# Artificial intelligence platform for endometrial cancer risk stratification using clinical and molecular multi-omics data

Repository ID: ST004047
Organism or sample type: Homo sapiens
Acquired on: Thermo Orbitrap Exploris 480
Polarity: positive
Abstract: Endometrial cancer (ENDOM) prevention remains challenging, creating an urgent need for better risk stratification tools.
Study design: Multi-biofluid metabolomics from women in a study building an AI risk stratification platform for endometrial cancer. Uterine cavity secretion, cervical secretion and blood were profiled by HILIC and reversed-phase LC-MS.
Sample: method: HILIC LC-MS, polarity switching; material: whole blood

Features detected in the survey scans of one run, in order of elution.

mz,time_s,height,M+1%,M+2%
250.178,32,1.8e6,-,-
171.117,32,1.7e6,-,-
97.065,32,1.7e6,-,-
135.117,32,1.6e6,-,-
203.143,32,1.5e6,-,-
200.165,32,1.4e6,-,-
111.080,32,1.4e6,-,-
272.222,32,1.4e6,-,-
284.128,32,1.4e6,-,-
80.050,32,1.4e6,-,-
97.101,32,1.4e6,-,-
161.132,32,1.3e6,-,-
125.096,32,1.3e6,-,-
145.101,32,1.3e6,-,-
237.185,32,1.3e6,-,-
597.393,32,1.3e6,-,-
165.164,32,1.2e6,-,-
128.107,32,1.2e6,-,-
413.323,32,1.2e6,-,-
206.154,32,1.1e6,-,-
340.321,32,1.1e6,-,-
192.138,32,1.1e6,-,-
212.201,32,1.0e6,-,-
280.249,32,1.0e6,-,-
83.049,32,1.0e6,-,-
297.253,32,9.6e5,-,-
123.080,32,9.0e5,-,-
187.148,32,7.7e5,-,-
151.148,32,7.7e5,-,-
85.065,32,7.2e5,-,-
137.096,32,6.9e5,-,-
184.170,32,6.6e5,-,-
190.159,32,6.2e5,-,-
601.423,32,5.9e5,-,-
242.212,32,5.5e5,-,-
496.360,32,5.5e5,-,-
86.060,32,5.5e5,-,-
157.101,32,5.1e5,-,-
151.096,33,4.3e6,-,-
201.055,33,3.4e6,-,-
306.243,33,2.4e6,-,-
436.399,33,1.9e6,-,-
403.281,33,1.6e6,-,-
166.123,33,1.3e6,-,-
422.384,33,9.4e5,-,-
445.212,33,9.2e5,-,-
142.123,33,6.4e5,-,-
288.160,33,5.5e5,-,-
165.127,33,5.4e5,-,-
155.107,33,5.3e5,-,-
256.264,33,4.4e6,-,-
316.285,33,3.9e6,-,-
394.352,33,3.5e6,-,-
385.292,33,2.8e6,-,-
195.123,33,2.7e6,-,-
179.064,33,2.4e6,-,-
89.060,33,2.3e6,-,-
347.218,33,2.3e6,-,-
295.261,33,2.3e6,-,-
133.086,33,1.4e6,-,-
284.295,33,1.4e6,-,-
199.181,33,1.4e6,-,-
172.170,33,1.1e6,-,-
117.070,33,1.0e6,-,-
116.053,33,8.9e5,-,-
333.206,33,7.4e5,-,-
269.190,33,7.2e5,-,-
280.264,33,5.7e5,-,-
300.290,34,5.3e6,21,-
225.196,34,3.7e6,-,-
326.305,34,3.5e6,-,-
480.425,34,2.7e6,-,-
410.348,34,2.5e6,-,-
370.332,34,2.5e6,-,-
466.410,34,2.5e6,-,-
246.185,34,2.5e6,-,-
239.149,34,2.3e6,-,-
282.279,34,2.3e6,-,-
324.290,34,2.1e6,-,-
328.321,34,1.7e6,-,-
348.290,34,1.6e6,-,-
349.294,34,1.5e6,-,-
263.222,34,1.3e6,-,-
228.232,34,1.3e6,-,-
445.292,34,1.2e6,-,-
335.280,34,1.2e6,-,-
307.247,34,1.2e6,-,-
200.201,34,1.1e6,-,-
457.349,34,1.0e6,-,-
700.557,34,8.9e5,-,-
115.054,34,7.6e5,-,-
177.112,34,6.2e5,-,-
349.274,34,5.2e5,-,-
437.193,35,5.0e6,23,-
453.167,35,5.0e6,21,-
281.139,35,4.6e6,-,-
429.318,35,4.0e6,-,-
107.086,35,3.8e6,-,-
258.243,35,2.7e6,-,-
350.305,35,2.5e6,-,-
